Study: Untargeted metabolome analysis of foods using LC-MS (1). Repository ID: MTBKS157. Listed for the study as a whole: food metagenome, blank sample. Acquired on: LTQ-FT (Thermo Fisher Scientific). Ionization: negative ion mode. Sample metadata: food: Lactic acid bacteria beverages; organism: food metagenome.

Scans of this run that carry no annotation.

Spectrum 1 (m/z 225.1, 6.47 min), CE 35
152.9 30
166.3 32
169.0 39
179.0 999
180.9 175
205.1 107
207.1 236

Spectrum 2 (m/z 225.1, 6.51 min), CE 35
111.0 23
125.3 29
151.0 28
179.0 999
181.1 53
204.8 120
207.1 309

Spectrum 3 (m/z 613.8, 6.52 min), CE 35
202.8 123
465.0 383
467.0 365
479.0 84
523.7 130
525.9 423
539.8 119
548.4 53
550.6 107
560.7 95
565.3 570
568.3 452
569.5 999
573.3 185
584.6 639
588.7 181
590.7 135
591.5 537
595.6 561
604.4 257

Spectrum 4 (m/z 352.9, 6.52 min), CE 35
190.9 106
218.8 102
262.9 999
265.0 163
272.0 24
280.9 46
282.9 29
306.9 166
308.9 138
325.1 31
334.9 38

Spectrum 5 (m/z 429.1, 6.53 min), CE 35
263.0 21
302.7 50
383.2 999
385.8 69
391.4 54
406.1 118

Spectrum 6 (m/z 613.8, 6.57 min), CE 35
306.0 186
431.2 56
465.7 37
467.9 159
507.7 49
523.2 80
525.7 458
541.3 56
560.4 393
561.3 437
568.0 170
570.2 170
572.2 292
585.7 135
590.6 999
604.3 483
605.0 61

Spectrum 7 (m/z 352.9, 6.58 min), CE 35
118.9 63
190.9 43
198.9 25
218.8 35
233.0 35
241.0 22
263.0 999
264.7 68
265.9 21
268.2 32
269.1 30
280.8 21
307.2 136
308.9 512
332.7 58
335.2 214

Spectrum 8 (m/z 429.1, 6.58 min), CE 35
295.1 21
310.9 38
341.1 122
341.8 24
355.9 52
367.3 26
370.6 21
383.2 999
385.0 72
406.5 56
419.7 53

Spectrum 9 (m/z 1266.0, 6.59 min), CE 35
722.2 366
723.9 903
1105.8 999
1228.3 904
1247.0 362

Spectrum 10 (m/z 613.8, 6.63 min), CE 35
290.1 167
525.7 581
536.8 270
545.3 139
567.9 485
570.0 981
574.3 999
578.0 222
582.4 105
583.7 473

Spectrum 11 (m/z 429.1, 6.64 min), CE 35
198.8 33
323.6 89
339.8 44
341.1 43
345.1 39
357.0 48
367.8 36
383.2 999
385.1 65
385.9 42
405.9 185
406.9 23
410.9 87
416.7 24

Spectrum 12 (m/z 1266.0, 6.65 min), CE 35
906.5 97
1005.9 518
1105.9 999
1246.1 150

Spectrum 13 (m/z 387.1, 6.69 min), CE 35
341.1 999

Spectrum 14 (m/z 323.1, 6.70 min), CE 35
101.1 498
108.7 106
112.8 110
114.9 96
131.0 173
143.0 92
156.9 29
158.9 40
161.0 452
165.3 81
184.7 49
196.4 74
202.9 225
211.2 66
215.2 270
231.2 69
233.1 637
235.1 54
251.0 460
252.1 48
277.0 747
279.0 223
280.1 59
287.2 32
292.9 107
295.1 135
305.1 999
306.2 43
308.1 111
319.6 44

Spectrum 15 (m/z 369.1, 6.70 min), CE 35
323.1 999
324.9 25

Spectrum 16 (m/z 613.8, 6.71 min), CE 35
467.8 68
468.8 156
478.7 86
481.0 150
523.8 128
525.6 412
529.7 152
545.9 375
555.1 479
566.9 53
568.0 189
568.8 238
575.4 64
590.4 999
591.1 163
594.9 67
606.8 511

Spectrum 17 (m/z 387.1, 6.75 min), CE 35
341.1 999
368.9 23

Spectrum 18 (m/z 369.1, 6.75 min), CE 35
244.9 21
323.1 999
324.9 22
341.3 64

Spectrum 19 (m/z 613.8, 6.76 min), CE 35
456.8 157
465.9 277
467.7 136
496.0 72
524.8 591
525.8 460
551.3 646
557.5 117
565.9 233
570.9 99
584.3 872
590.5 793
591.3 187
594.6 218
595.3 999
596.0 893
597.0 127
604.8 418

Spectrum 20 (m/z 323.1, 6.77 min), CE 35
112.9 117
115.1 52
136.9 42
143.0 258
148.8 98
161.0 153
166.8 110
173.0 40
179.0 160
195.1 45
203.2 29
209.1 90
215.2 126
221.2 50
232.0 55
233.1 678
235.3 36
237.2 61
247.3 86
250.9 66
252.1 35
263.2 125
269.0 139
275.3 57
277.1 999
278.9 93
281.2 149
293.1 39
295.2 97
305.1 501
308.4 221
314.1 23

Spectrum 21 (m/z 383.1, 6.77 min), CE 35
179.0 36
220.9 60
288.3 35
293.1 32
323.1 382
336.9 244
337.6 188
339.7 264
341.2 999
365.1 31

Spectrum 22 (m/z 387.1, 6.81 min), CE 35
341.2 999
343.4 22

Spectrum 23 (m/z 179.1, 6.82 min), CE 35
59.0 66
70.9 91
88.8 284
101.2 56
113.1 21
119.0 218
130.7 43
134.9 999
143.0 124
149.1 154
160.6 77
161.3 60
178.7 70

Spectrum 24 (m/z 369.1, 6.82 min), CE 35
323.2 999
341.2 36
350.8 62

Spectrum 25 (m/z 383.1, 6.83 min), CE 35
179.0 50
263.4 33
293.1 47
295.9 106
308.1 25
315.1 42
322.5 102
323.2 496
335.1 39
337.2 234
339.0 25
340.0 35
341.2 999
351.7 87
365.0 178
366.3 37

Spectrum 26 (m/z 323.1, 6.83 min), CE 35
98.9 49
113.1 78
119.0 34
125.0 49
130.9 79
143.1 44
155.0 65
161.0 199
179.1 34
203.2 118
207.1 23
209.0 38
211.1 65
221.1 121
223.8 62
233.1 363
241.2 45
250.9 144
252.0 22
262.2 32
263.4 40
277.2 999
278.1 46
279.0 70
280.9 34
291.2 38
305.1 481
306.0 26

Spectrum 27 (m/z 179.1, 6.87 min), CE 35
71.0 55
80.9 71
83.0 28
87.0 71
88.9 363
101.0 129
107.0 100
109.1 59
114.9 25
118.9 127
131.0 77
133.1 30
134.9 999
136.2 35
143.0 141
146.8 25
149.2 225
151.0 49
161.0 112
164.0 25

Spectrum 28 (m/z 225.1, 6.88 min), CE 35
126.8 57
163.2 37
165.1 40
177.0 54
179.0 999
180.9 121
195.2 32
205.0 22
206.8 397
209.0 65
224.8 26

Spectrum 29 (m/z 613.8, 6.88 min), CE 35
349.9 178
483.4 192
508.4 336
525.2 268
525.8 201
551.7 336
558.5 139
567.8 98
569.9 316
570.6 56
573.3 235
587.2 776
590.7 369
591.3 999
596.6 244

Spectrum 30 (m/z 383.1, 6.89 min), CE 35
128.9 22
179.2 66
251.3 45
323.2 383
335.0 52
337.0 173
338.9 116
341.2 999
341.9 27
365.1 81

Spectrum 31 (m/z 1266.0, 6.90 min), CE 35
508.1 274
1106.3 999
1173.0 290
1235.5 85

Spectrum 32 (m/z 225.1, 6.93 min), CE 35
113.1 20
179.0 999
180.9 118
182.9 28
205.0 46
207.0 212

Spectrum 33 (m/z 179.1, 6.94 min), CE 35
88.3 49
88.9 154
101.1 29
107.2 33
112.9 112
118.8 160
123.0 23
130.9 154
134.8 999
137.2 65
142.9 181
149.3 64
151.3 68
161.0 154

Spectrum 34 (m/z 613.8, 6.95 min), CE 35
467.6 89
505.6 236
522.4 100
540.2 401
566.2 82
567.7 999
577.2 87
586.1 236
595.4 506
596.1 455
604.6 186

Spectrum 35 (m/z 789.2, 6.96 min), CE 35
628.1 457
642.8 234
705.0 446
713.1 258
719.9 387
724.2 396
742.2 712
744.3 180
745.4 888
752.8 383
761.0 487
764.3 999

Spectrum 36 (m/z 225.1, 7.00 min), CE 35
153.0 24
178.9 999
181.0 155
195.2 34
205.2 179
207.1 175
209.0 21
224.7 46

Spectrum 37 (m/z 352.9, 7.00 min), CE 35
191.0 61
218.8 111
234.8 26
262.9 999
264.9 172
306.3 47
306.9 78
309.1 83
317.0 51
330.5 27
335.0 41
343.5 30

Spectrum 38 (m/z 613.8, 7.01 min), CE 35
203.2 67
438.1 127
468.1 75
526.1 268
552.5 80
569.5 89
573.8 78
590.7 438
593.0 628
595.5 65
604.4 999
605.6 303

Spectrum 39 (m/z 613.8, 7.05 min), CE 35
496.5 810
508.1 253
525.8 999
559.7 202
566.9 387
567.9 154
569.2 244
581.5 265
590.3 587
596.1 320
605.5 106

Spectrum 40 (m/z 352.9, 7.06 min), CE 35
190.9 80
219.0 117
261.3 21
262.8 999
264.9 98
306.2 64
306.9 192
308.2 59
309.0 135
335.0 37
